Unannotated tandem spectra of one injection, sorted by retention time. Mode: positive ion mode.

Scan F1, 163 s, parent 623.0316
[540.006,100%]
[623.031,88%]
[477.991,43%]
[558.015,32%]
[475.993,22%]
[393.971,21%]
[455.986,18%]
[413.978,14%]
[415.974,14%]
[541.010,12%]

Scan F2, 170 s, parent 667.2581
[191.107,100%]
[316.121,50%]
[163.113,15%]
[192.111,12%]
[317.122,9%]
[298.112,3%]
[135.116,3%]
[318.123,3%]

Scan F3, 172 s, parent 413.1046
[372.078,100%]
[390.087,68%]
[354.070,19%]
[373.083,17%]
[280.087,15%]
[199.988,12%]
[408.100,12%]
[391.094,10%]
[374.073,6%]
[298.088,6%]

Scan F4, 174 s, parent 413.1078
[372.081,100%]
[390.087,64%]
[354.066,21%]
[408.096,19%]
[199.993,18%]
[391.082,17%]
[373.074,15%]
[298.102,9%]
[374.080,9%]
[280.082,8%]

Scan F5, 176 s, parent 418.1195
[400.109,100%]
[418.117,40%]
[372.082,16%]
[401.116,12%]
[382.101,9%]
[383.107,9%]
[376.073,9%]
[394.083,8%]
[416.084,8%]
[370.068,8%]

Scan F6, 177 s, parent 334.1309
[163.111,100%]
[135.120,96%]
[191.107,55%]
[164.117,24%]
[136.116,24%]
[107.088,20%]
[121.101,14%]
[145.098,13%]
[121.066,10%]
[192.105,10%]

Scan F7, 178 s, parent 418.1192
[400.104,100%]
[418.122,40%]
[398.099,29%]
[401.105,28%]
[382.099,27%]
[402.094,15%]
[416.103,15%]
[191.146,14%]
[242.001,12%]
[227.990,12%]

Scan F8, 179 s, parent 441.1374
[400.108,100%]
[398.093,64%]
[418.122,32%]
[401.114,20%]
[416.108,18%]
[382.098,18%]
[402.095,14%]
[399.091,14%]
[380.077,8%]
[420.118,7%]

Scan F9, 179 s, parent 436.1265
[398.092,100%]
[416.101,29%]
[400.097,14%]
[380.084,12%]
[199.992,10%]
[243.983,7%]
[342.028,6%]
[421.120,6%]
[398.015,6%]
[399.095,5%]

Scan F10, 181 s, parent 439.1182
[398.094,100%]
[416.102,27%]
[400.108,22%]
[380.084,20%]
[399.098,18%]
[418.103,10%]
[382.094,8%]
[243.983,7%]
[199.988,6%]
[360.036,6%]

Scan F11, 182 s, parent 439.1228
[398.092,100%]
[400.110,41%]
[416.106,36%]
[380.078,12%]
[399.097,10%]
[202.056,10%]
[418.128,10%]
[382.097,10%]
[243.977,9%]
[417.104,8%]

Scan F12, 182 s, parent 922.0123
[922.017,100%]
[305.109,7%]
[521.350,6%]
[432.141,6%]
[903.224,5%]
[301.143,5%]
[456.106,5%]
[403.174,5%]
[420.132,5%]
[155.157,5%]

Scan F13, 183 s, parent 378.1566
[191.144,100%]
[135.080,34%]
[189.125,23%]
[207.136,20%]
[217.124,14%]
[235.135,14%]
[123.082,12%]
[149.095,11%]
[161.131,11%]
[151.073,10%]

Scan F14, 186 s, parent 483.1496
[202.055,100%]
[369.076,23%]
[256.099,11%]
[203.052,11%]
[204.046,8%]
[423.114,7%]
[216.066,6%]
[395.048,6%]
[398.077,6%]
[244.058,6%]

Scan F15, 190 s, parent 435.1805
[220.132,100%]
[192.139,35%]
[138.022,20%]
[357.145,16%]
[164.066,12%]
[250.143,12%]
[221.128,10%]
[190.124,9%]
[232.133,8%]
[358.147,7%]

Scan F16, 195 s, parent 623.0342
[540.005,100%]
[623.031,83%]
[477.986,48%]
[558.015,34%]
[393.972,26%]
[475.994,24%]
[455.986,19%]
[415.972,16%]
[413.977,15%]
[331.951,13%]

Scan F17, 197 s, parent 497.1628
[272.057,100%]
[244.063,75%]
[273.069,11%]
[162.082,10%]
[202.139,9%]
[286.101,9%]
[307.116,9%]
[397.076,9%]
[333.219,9%]
[274.069,8%]

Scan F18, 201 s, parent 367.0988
[237.074,100%]
[367.100,76%]
[202.056,62%]
[137.061,19%]
[219.133,14%]
[191.140,13%]
[220.130,12%]
[107.087,12%]
[238.083,12%]
[205.043,10%]

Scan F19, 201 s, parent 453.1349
[202.054,100%]
[369.078,19%]
[203.057,11%]
[244.064,6%]
[286.112,5%]
[204.049,3%]
[370.078,2%]
[371.072,2%]

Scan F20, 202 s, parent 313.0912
[137.060,100%]
[189.089,27%]
[165.051,15%]
[122.065,9%]
[103.058,8%]
[121.063,8%]
[108.050,7%]
[145.106,7%]
[117.068,6%]
[160.115,6%]

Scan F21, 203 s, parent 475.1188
[224.035,100%]
[148.005,39%]
[391.060,24%]
[225.038,20%]
[226.027,11%]
[266.043,8%]
[393.027,8%]
[202.048,7%]
[393.060,7%]
[191.132,5%]

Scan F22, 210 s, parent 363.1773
[193.085,100%]
[194.089,23%]
[144.087,10%]
[126.021,10%]
[211.095,9%]
[120.088,9%]
[193.047,9%]
[192.124,8%]
[277.095,8%]
[255.116,8%]

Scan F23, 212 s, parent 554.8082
[148.006,100%]
[233.132,63%]
[482.229,47%]
[411.252,46%]
[429.258,45%]
[500.241,42%]
[518.254,37%]
[473.275,35%]
[261.130,33%]
[536.267,27%]

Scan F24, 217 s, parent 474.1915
[202.053,100%]
[130.050,21%]
[147.078,21%]
[390.128,11%]
[202.009,8%]
[203.049,7%]
[204.037,7%]
[390.092,7%]
[296.177,7%]
[261.091,6%]

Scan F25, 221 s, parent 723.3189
[219.138,100%]
[344.150,51%]
[220.142,16%]
[191.143,14%]
[345.154,11%]
[346.151,4%]
[326.142,3%]

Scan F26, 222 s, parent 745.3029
[366.134,100%]
[348.120,61%]
[384.141,57%]
[219.137,30%]
[367.137,23%]
[148.006,19%]
[344.148,16%]
[220.141,14%]
[349.124,12%]
[406.103,8%]

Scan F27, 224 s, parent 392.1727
[191.143,100%]
[189.129,31%]
[217.123,22%]
[221.155,15%]
[135.081,15%]
[192.147,11%]
[161.134,11%]
[207.135,7%]
[149.095,7%]
[147.083,6%]

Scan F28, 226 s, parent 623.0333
[540.006,100%]
[623.031,89%]
[477.988,34%]
[558.018,34%]
[393.972,20%]
[475.994,20%]
[455.988,19%]
[413.979,14%]
[541.009,13%]
[415.973,13%]

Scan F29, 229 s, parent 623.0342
[540.006,100%]
[623.033,99%]
[477.988,39%]
[558.018,29%]
[393.969,23%]
[475.993,21%]
[455.989,19%]
[415.972,15%]
[541.013,13%]
[413.979,13%]

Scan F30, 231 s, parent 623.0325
[540.007,100%]
[623.032,99%]
[477.989,38%]
[558.021,33%]
[475.995,23%]
[393.971,23%]
[455.989,22%]
[413.977,15%]
[415.971,13%]
[331.956,11%]

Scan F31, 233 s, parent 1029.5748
[462.266,100%]
[480.276,51%]
[498.287,36%]
[463.269,26%]
[516.297,14%]
[481.280,13%]
[337.252,11%]
[499.290,9%]
[478.262,7%]
[464.268,6%]

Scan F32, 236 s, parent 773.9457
[462.266,100%]
[480.276,42%]
[463.269,29%]
[498.287,28%]
[337.251,15%]
[481.279,13%]
[516.297,11%]
[499.290,9%]
[464.267,9%]
[482.278,4%]

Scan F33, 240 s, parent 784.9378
[538.281,100%]
[462.266,84%]
[480.276,36%]
[539.285,33%]
[463.270,26%]
[520.268,23%]
[498.288,18%]
[337.251,15%]
[540.278,10%]
[464.269,10%]

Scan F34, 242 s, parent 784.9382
[538.280,100%]
[462.267,94%]
[480.274,35%]
[539.285,31%]
[463.268,31%]
[520.267,21%]
[498.288,21%]
[337.250,18%]
[540.280,11%]
[502.259,11%]

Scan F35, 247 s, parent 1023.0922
[462.266,100%]
[498.288,91%]
[480.277,88%]
[516.298,49%]
[499.291,27%]
[463.268,26%]
[481.278,24%]
[1013.589,17%]
[517.303,17%]
[1014.588,13%]

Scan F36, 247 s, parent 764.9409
[462.265,100%]
[480.276,39%]
[463.268,29%]
[498.289,23%]
[337.252,15%]
[481.279,11%]
[464.264,8%]
[499.288,8%]
[516.293,6%]
[338.255,4%]

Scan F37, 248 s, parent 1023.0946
[462.264,100%]
[498.288,97%]
[480.277,89%]
[516.300,53%]
[463.271,30%]
[499.293,26%]
[481.281,22%]
[1013.584,20%]
[517.302,14%]
[1014.592,10%]

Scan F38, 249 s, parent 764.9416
[462.267,100%]
[480.276,38%]
[463.271,31%]
[498.284,18%]
[337.254,15%]
[481.283,11%]
[499.291,8%]
[464.265,8%]
[516.298,6%]
[338.254,4%]

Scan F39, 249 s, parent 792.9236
[462.266,100%]
[480.276,33%]
[463.271,24%]
[538.279,18%]
[498.284,15%]
[337.250,14%]
[500.212,10%]
[481.280,9%]
[516.305,6%]
[464.266,6%]

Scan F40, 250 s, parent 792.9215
[462.268,100%]
[480.276,31%]
[463.270,29%]
[538.283,23%]
[337.253,20%]
[498.290,17%]
[500.213,10%]
[481.284,9%]
[464.267,9%]
[560.276,8%]

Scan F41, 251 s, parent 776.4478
[462.266,100%]
[480.276,42%]
[463.270,33%]
[498.287,26%]
[337.251,17%]
[481.280,14%]
[464.268,10%]
[516.299,9%]
[499.290,9%]
[338.256,5%]

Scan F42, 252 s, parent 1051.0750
[538.283,100%]
[462.265,80%]
[498.289,64%]
[480.275,57%]
[516.298,42%]
[539.288,26%]
[1031.599,24%]
[463.266,20%]
[499.288,16%]
[1032.592,15%]

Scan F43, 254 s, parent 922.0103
[922.015,100%]
[462.263,22%]
[337.244,14%]
[463.260,9%]
[480.282,6%]
[254.115,5%]
[338.268,4%]
[502.250,3%]
[463.199,3%]
[334.055,3%]

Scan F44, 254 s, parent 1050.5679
[538.282,100%]
[462.265,64%]
[480.278,59%]
[498.285,58%]
[516.299,42%]
[539.283,22%]
[1031.595,20%]
[499.290,19%]
[463.267,19%]
[481.279,17%]

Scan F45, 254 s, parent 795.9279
[462.265,100%]
[538.279,59%]
[480.275,36%]
[463.268,27%]
[337.251,24%]
[498.286,19%]
[560.259,12%]
[481.283,12%]
[464.264,12%]
[520.270,11%]

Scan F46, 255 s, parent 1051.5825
[538.279,100%]
[498.288,51%]
[462.265,49%]
[480.277,40%]
[516.298,37%]
[539.282,26%]
[1031.597,16%]
[481.280,15%]
[499.288,14%]
[463.268,14%]

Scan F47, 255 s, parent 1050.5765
[538.280,100%]
[462.266,63%]
[498.287,61%]
[480.276,53%]
[516.297,34%]
[539.283,24%]
[1031.591,24%]
[499.292,21%]
[481.279,17%]
[463.265,17%]

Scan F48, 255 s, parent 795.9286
[462.266,100%]
[538.283,61%]
[463.270,32%]
[480.271,28%]
[539.284,21%]
[337.251,19%]
[520.268,16%]
[498.288,14%]
[560.259,13%]
[481.282,12%]

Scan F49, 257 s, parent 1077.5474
[462.266,100%]
[480.276,45%]
[463.268,32%]
[498.290,22%]
[560.269,17%]
[481.282,16%]
[337.249,15%]
[516.297,13%]
[464.270,11%]
[538.280,11%]

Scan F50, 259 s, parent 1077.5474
[462.266,100%]
[480.277,47%]
[498.285,30%]
[463.267,28%]
[560.263,21%]
[481.279,14%]
[337.250,13%]
[516.296,11%]
[464.268,10%]
[538.277,10%]

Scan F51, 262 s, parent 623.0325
[623.032,100%]
[540.006,98%]
[477.988,44%]
[558.017,37%]
[393.971,21%]
[475.990,21%]
[455.986,19%]
[415.973,17%]
[541.011,15%]
[413.977,14%]

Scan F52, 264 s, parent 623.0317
[540.006,100%]
[623.032,94%]
[558.015,35%]
[477.987,35%]
[475.994,25%]
[393.972,22%]
[455.987,21%]
[413.976,15%]
[415.972,14%]
[541.010,14%]

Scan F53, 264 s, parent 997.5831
[464.281,100%]
[465.284,26%]
[482.291,15%]
[466.283,6%]
[483.295,4%]
[500.301,3%]
[462.266,3%]
[339.266,2%]

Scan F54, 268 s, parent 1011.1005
[464.282,100%]
[522.285,86%]
[482.292,42%]
[465.286,30%]
[523.287,27%]
[500.302,19%]
[462.266,16%]
[498.288,13%]
[483.296,13%]
[480.279,12%]

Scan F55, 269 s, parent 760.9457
[464.281,100%]
[522.284,55%]
[465.287,31%]
[504.275,28%]
[486.265,26%]
[523.289,20%]
[482.290,13%]
[466.284,11%]
[462.266,8%]
[505.278,7%]

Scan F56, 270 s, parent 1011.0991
[464.281,100%]
[522.285,84%]
[482.291,41%]
[465.287,31%]
[523.287,28%]
[500.303,16%]
[483.293,14%]
[462.267,13%]
[480.278,12%]
[504.273,11%]

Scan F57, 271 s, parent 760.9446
[464.281,100%]
[522.284,50%]
[465.286,30%]
[486.264,25%]
[504.274,23%]
[523.288,16%]
[482.293,14%]
[466.282,9%]
[505.273,8%]
[462.263,7%]

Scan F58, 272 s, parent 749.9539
[464.281,100%]
[465.284,32%]
[482.291,12%]
[466.285,10%]
[339.267,4%]
[483.295,3%]
[201.164,3%]
[500.306,2%]
[208.065,2%]

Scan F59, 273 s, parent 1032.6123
[464.281,100%]
[465.284,29%]
[482.292,22%]
[417.335,16%]
[399.325,12%]
[500.301,10%]
[466.283,8%]
[483.294,6%]
[418.338,5%]
[497.292,5%]

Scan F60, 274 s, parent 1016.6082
[464.282,100%]
[417.335,75%]
[399.323,50%]
[482.293,41%]
[465.284,31%]
[497.292,27%]
[418.340,25%]
[500.303,21%]
[400.328,17%]
[480.278,17%]

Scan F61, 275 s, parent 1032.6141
[464.281,100%]
[465.284,32%]
[482.292,21%]
[417.336,15%]
[399.323,14%]
[466.283,8%]
[500.303,7%]
[483.294,7%]
[418.340,6%]
[400.324,4%]

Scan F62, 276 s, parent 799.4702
[417.335,100%]
[399.324,81%]
[497.292,32%]
[418.338,31%]
[400.327,24%]
[479.281,18%]
[498.296,10%]
[533.314,7%]
[515.305,7%]
[435.345,6%]

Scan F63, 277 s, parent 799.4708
[417.335,100%]
[399.324,83%]
[418.338,30%]
[497.292,28%]
[400.328,25%]
[479.281,15%]
[498.296,9%]
[435.346,6%]
[533.313,5%]
[515.303,5%]

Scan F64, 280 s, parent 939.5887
[399.325,100%]
[417.334,94%]
[418.338,32%]
[400.325,22%]
[497.291,15%]
[479.276,13%]
[498.292,6%]
[480.282,6%]
[419.342,3%]
[401.326,3%]

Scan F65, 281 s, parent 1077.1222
[417.335,100%]
[497.292,77%]
[555.295,57%]
[475.338,49%]
[1007.650,41%]
[399.325,40%]
[533.312,36%]
[985.672,36%]
[418.337,34%]
[479.285,33%]

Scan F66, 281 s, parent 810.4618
[475.339,100%]
[417.334,96%]
[399.325,87%]
[457.330,46%]
[497.293,41%]
[555.296,34%]
[418.340,30%]
[400.328,29%]
[476.342,28%]
[479.283,25%]

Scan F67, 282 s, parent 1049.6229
[464.282,100%]
[417.336,82%]
[497.289,70%]
[498.291,65%]
[482.289,57%]
[462.267,42%]
[399.326,40%]
[516.300,38%]
[480.279,36%]
[500.300,34%]

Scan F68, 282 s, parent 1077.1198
[417.335,100%]
[497.292,73%]
[555.297,62%]
[475.338,44%]
[399.324,41%]
[1007.649,38%]
[533.312,32%]
[479.281,31%]
[457.330,29%]
[985.665,27%]

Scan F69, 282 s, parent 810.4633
[417.335,100%]
[475.338,82%]
[399.323,73%]
[457.327,35%]
[555.294,31%]
[476.341,28%]
[418.337,27%]
[497.289,27%]
[400.329,22%]
[479.280,15%]

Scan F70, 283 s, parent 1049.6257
[464.283,100%]
[417.336,82%]
[498.291,70%]
[497.290,62%]
[482.292,53%]
[462.267,49%]
[480.281,42%]
[399.328,40%]
[516.298,34%]
[500.303,32%]

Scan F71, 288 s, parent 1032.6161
[464.281,100%]
[465.289,29%]
[475.341,24%]
[482.292,23%]
[417.334,22%]
[399.327,16%]
[500.301,8%]
[466.282,7%]
[418.335,6%]
[457.323,6%]

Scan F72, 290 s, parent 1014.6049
[399.320,100%]
[417.337,95%]
[464.278,34%]
[400.323,25%]
[479.278,24%]
[478.259,23%]
[418.341,23%]
[497.298,18%]
[462.265,16%]
[475.339,13%]

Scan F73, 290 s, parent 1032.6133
[464.282,100%]
[475.334,24%]
[465.281,21%]
[417.330,17%]
[399.319,17%]
[482.294,15%]
[466.274,8%]
[480.282,7%]
[498.292,6%]
[500.307,6%]

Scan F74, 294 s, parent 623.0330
[540.006,100%]
[623.034,81%]
[477.988,34%]
[558.014,24%]
[393.971,23%]
[455.984,20%]
[475.991,18%]
[413.979,15%]
[415.967,13%]
[541.005,11%]

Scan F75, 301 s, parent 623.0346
[540.007,100%]
[623.033,94%]
[477.989,43%]
[558.017,35%]
[475.995,24%]
[393.971,19%]
[413.978,15%]
[455.985,14%]
[415.972,12%]
[541.004,11%]

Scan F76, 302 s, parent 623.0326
[540.007,100%]
[623.034,86%]
[477.987,46%]
[558.016,34%]
[393.969,22%]
[475.997,22%]
[455.986,21%]
[413.977,20%]
[415.972,16%]
[289.940,10%]

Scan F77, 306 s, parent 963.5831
[464.281,100%]
[465.286,26%]
[339.270,10%]
[466.289,8%]
[482.292,8%]
[208.063,5%]
[201.160,5%]
[175.150,4%]
[126.023,4%]
[382.205,4%]

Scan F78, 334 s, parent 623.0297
[540.005,100%]
[623.033,94%]
[477.988,43%]
[558.014,31%]
[393.972,28%]
[475.995,24%]
[455.987,21%]
[413.979,14%]
[331.953,14%]
[541.004,13%]

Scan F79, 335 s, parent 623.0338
[540.004,100%]
[623.032,90%]
[477.986,41%]
[558.017,36%]
[475.993,22%]
[393.972,22%]
[455.990,18%]
[413.978,14%]
[415.967,13%]
[541.007,12%]

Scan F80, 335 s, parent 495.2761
[184.073,100%]
[397.311,20%]
[379.301,15%]
[173.097,15%]
[183.120,13%]
[211.147,12%]
[321.260,12%]
[210.140,12%]
[209.131,10%]
[104.108,10%]

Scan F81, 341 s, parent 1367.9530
[471.307,100%]
[919.630,28%]
[472.311,28%]
[920.631,17%]
[395.293,17%]
[413.301,12%]
[466.350,11%]
[396.296,8%]
[473.314,6%]
[921.637,6%]

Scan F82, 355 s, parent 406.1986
[406.200,100%]
[404.172,11%]
[148.005,9%]
[349.214,8%]
[145.069,7%]
[152.956,6%]
[216.982,5%]
[242.959,5%]
[291.215,5%]

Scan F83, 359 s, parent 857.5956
[429.298,100%]
[411.288,71%]
[430.301,28%]
[412.291,20%]
[393.277,10%]
[353.247,10%]
[431.305,5%]
[394.282,3%]
[413.294,3%]
[354.250,2%]

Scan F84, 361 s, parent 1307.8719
[451.280,100%]
[879.575,46%]
[452.284,29%]
[880.579,27%]
[429.298,21%]
[430.302,10%]
[881.582,8%]
[665.430,6%]
[665.930,6%]
[453.288,5%]

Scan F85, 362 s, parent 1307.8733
[451.280,100%]
[452.284,29%]
[429.299,12%]
[879.576,11%]
[430.304,6%]
[880.579,6%]
[453.286,5%]
[492.308,3%]

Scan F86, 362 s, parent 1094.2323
[451.281,100%]
[452.284,31%]
[429.299,14%]
[879.578,11%]
[453.290,6%]
[880.578,6%]
[430.304,6%]
[492.314,5%]
[895.539,2%]
[881.593,2%]

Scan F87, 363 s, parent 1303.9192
[451.279,100%]
[429.298,54%]
[452.283,19%]
[430.302,16%]
[879.581,9%]
[411.288,3%]
[880.583,3%]
[492.311,3%]
[431.310,2%]

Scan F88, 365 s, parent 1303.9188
[451.281,100%]
[429.298,59%]
[452.283,13%]
[430.298,12%]
[879.582,8%]
[411.292,5%]
[880.561,4%]
[492.308,4%]
[453.288,3%]
[429.196,2%]

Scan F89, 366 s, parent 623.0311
[540.007,100%]
[623.032,90%]
[477.988,39%]
[558.016,39%]
[393.971,25%]
[455.989,23%]
[475.997,23%]
[415.973,15%]
[413.977,14%]
[541.009,14%]

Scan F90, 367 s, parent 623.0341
[540.004,100%]
[623.034,95%]
[477.992,39%]
[558.009,31%]
[475.993,26%]
[393.970,23%]
[455.988,19%]
[413.978,17%]
[331.950,15%]
[541.009,13%]

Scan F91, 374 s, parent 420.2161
[420.214,100%]
[221.079,8%]
[211.159,6%]
[229.153,6%]
[418.195,6%]
[106.059,5%]
[199.145,5%]
[300.176,5%]
[209.119,5%]
[417.210,5%]

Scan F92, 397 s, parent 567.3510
[391.316,100%]
[567.351,41%]
[392.324,28%]
[184.076,8%]
[291.069,6%]
[142.939,5%]
[391.219,4%]
[465.235,4%]
[393.321,4%]
[483.254,3%]

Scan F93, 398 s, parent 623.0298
[540.006,100%]
[623.032,95%]
[477.990,53%]
[558.018,37%]
[475.990,28%]
[393.967,28%]
[455.982,27%]
[413.978,19%]
[415.967,16%]
[457.986,15%]

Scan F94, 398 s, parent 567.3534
[391.320,100%]
[392.320,47%]
[567.353,36%]
[184.062,9%]
[434.227,8%]
[142.940,6%]
[465.228,6%]
[199.020,5%]
[226.931,5%]
[143.021,5%]

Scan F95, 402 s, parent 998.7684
[395.292,100%]
[413.303,45%]
[396.297,29%]
[513.354,17%]
[414.305,14%]
[431.315,10%]
[508.400,5%]
[397.299,5%]
[432.319,3%]

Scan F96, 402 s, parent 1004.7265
[513.355,100%]
[514.358,31%]
[396.297,12%]
[395.293,7%]
[397.303,6%]
[515.359,6%]
[414.308,3%]
[413.299,3%]
[513.191,2%]
[415.316,2%]

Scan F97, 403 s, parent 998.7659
[395.292,100%]
[396.296,37%]
[413.296,32%]
[513.350,30%]
[414.301,13%]
[396.250,8%]
[431.307,6%]
[397.308,5%]
[482.223,5%]
[432.319,4%]

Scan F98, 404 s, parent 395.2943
[395.293,100%]
[225.164,57%]
[252.186,48%]
[197.133,36%]
[237.163,28%]
[157.105,24%]
[145.099,23%]
[211.148,22%]
[147.118,19%]
[239.175,19%]

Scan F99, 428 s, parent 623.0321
[540.005,100%]
[623.029,81%]
[477.989,45%]
[558.016,29%]
[455.986,24%]
[393.968,19%]
[475.991,19%]
[331.955,17%]
[415.978,14%]
[413.974,13%]

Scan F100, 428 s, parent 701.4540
[373.209,100%]
[184.072,43%]
[374.214,21%]
[373.118,5%]
[185.074,3%]
[378.337,3%]
[373.072,3%]
[375.216,2%]

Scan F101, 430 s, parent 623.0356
[623.036,100%]
[540.009,95%]
[477.986,38%]
[558.015,33%]
[393.969,24%]
[475.992,23%]
[455.991,20%]
[541.009,18%]
[413.976,15%]
[415.973,15%]

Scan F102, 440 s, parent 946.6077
[462.266,100%]
[480.271,37%]
[463.268,35%]
[337.251,18%]
[319.236,15%]
[498.290,12%]
[184.074,11%]
[338.252,11%]
[481.285,10%]
[396.295,9%]

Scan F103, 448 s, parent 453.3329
[453.331,100%]
[421.310,4%]
[451.197,4%]
[183.086,4%]
[201.988,4%]
[264.257,4%]
[377.289,4%]
[165.096,3%]
[261.215,3%]

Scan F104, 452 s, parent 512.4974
[283.261,100%]
[256.263,87%]
[512.499,40%]
[257.267,26%]
[284.262,14%]
[258.265,8%]
[274.266,7%]
[184.071,6%]
[285.271,5%]
[102.092,5%]

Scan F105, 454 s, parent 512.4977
[256.262,100%]
[283.259,78%]
[512.498,23%]
[257.268,17%]
[311.296,16%]
[284.254,14%]
[228.232,13%]
[274.255,8%]
[229.232,8%]
[256.218,7%]

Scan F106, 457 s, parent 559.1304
[559.130,100%]
[476.350,5%]
[385.346,5%]
[199.024,5%]
[357.060,5%]
[217.036,4%]
[216.926,4%]
[341.908,3%]
[228.055,3%]
[300.071,3%]

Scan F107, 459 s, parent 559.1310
[559.127,100%]
[199.023,6%]
[203.067,6%]
[216.916,5%]
[203.008,5%]
[357.077,5%]
[415.237,4%]

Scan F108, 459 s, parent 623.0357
[623.033,100%]
[540.004,94%]
[477.989,48%]
[558.019,43%]
[393.965,32%]
[475.997,21%]
[413.976,20%]
[455.986,18%]
[539.942,18%]
[540.997,18%]

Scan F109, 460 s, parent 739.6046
[381.296,100%]
[184.072,34%]
[382.301,17%]
[200.955,5%]
[383.300,5%]
[381.188,4%]
[185.063,2%]

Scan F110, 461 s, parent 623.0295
[623.030,100%]
[540.003,91%]
[477.987,48%]
[558.017,32%]
[393.972,28%]
[475.992,18%]
[455.983,18%]
[415.971,16%]
[541.003,15%]
[413.980,14%]

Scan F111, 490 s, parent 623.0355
[540.012,100%]
[623.031,73%]
[477.983,40%]
[558.015,35%]
[393.966,33%]
[455.989,22%]
[475.996,20%]
[413.974,19%]
[541.012,17%]
[331.952,16%]

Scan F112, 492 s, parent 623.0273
[623.033,100%]
[540.002,80%]
[558.016,53%]
[393.966,31%]
[477.995,31%]
[475.992,29%]
[415.967,24%]
[455.985,20%]
[331.959,18%]
[413.967,15%]

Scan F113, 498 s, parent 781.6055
[184.074,100%]
[598.559,21%]
[599.503,15%]
[598.520,10%]
[722.545,10%]
[310.922,8%]
[226.958,8%]
[577.251,7%]
[599.551,7%]
[146.976,7%]

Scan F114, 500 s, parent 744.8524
[200.951,100%]
[184.072,66%]
[226.954,26%]
[336.927,25%]
[404.921,11%]
[472.912,7%]
[300.909,6%]
[408.242,6%]
[560.510,6%]
[185.069,5%]

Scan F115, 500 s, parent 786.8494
[184.074,100%]
[310.927,14%]
[200.955,11%]
[378.923,8%]
[185.078,6%]
[158.965,6%]
[174.954,5%]
[242.941,3%]
[226.960,3%]
[310.876,3%]

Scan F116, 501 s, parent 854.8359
[184.074,100%]
[200.951,32%]
[378.909,29%]
[310.917,24%]
[158.967,15%]
[226.954,14%]
[174.955,11%]
[446.915,10%]
[336.934,10%]
[242.942,9%]

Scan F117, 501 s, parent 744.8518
[200.954,100%]
[184.075,50%]
[336.911,18%]
[158.955,11%]
[226.954,11%]
[404.895,9%]
[310.935,6%]
[404.921,6%]
[280.891,6%]
[389.324,5%]

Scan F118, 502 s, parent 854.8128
[184.074,100%]
[378.924,15%]
[226.946,15%]
[310.934,12%]
[514.901,12%]
[200.956,10%]
[158.965,10%]
[174.951,9%]
[185.077,8%]
[446.875,7%]

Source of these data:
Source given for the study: animalia
Acquired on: maXis
Preparation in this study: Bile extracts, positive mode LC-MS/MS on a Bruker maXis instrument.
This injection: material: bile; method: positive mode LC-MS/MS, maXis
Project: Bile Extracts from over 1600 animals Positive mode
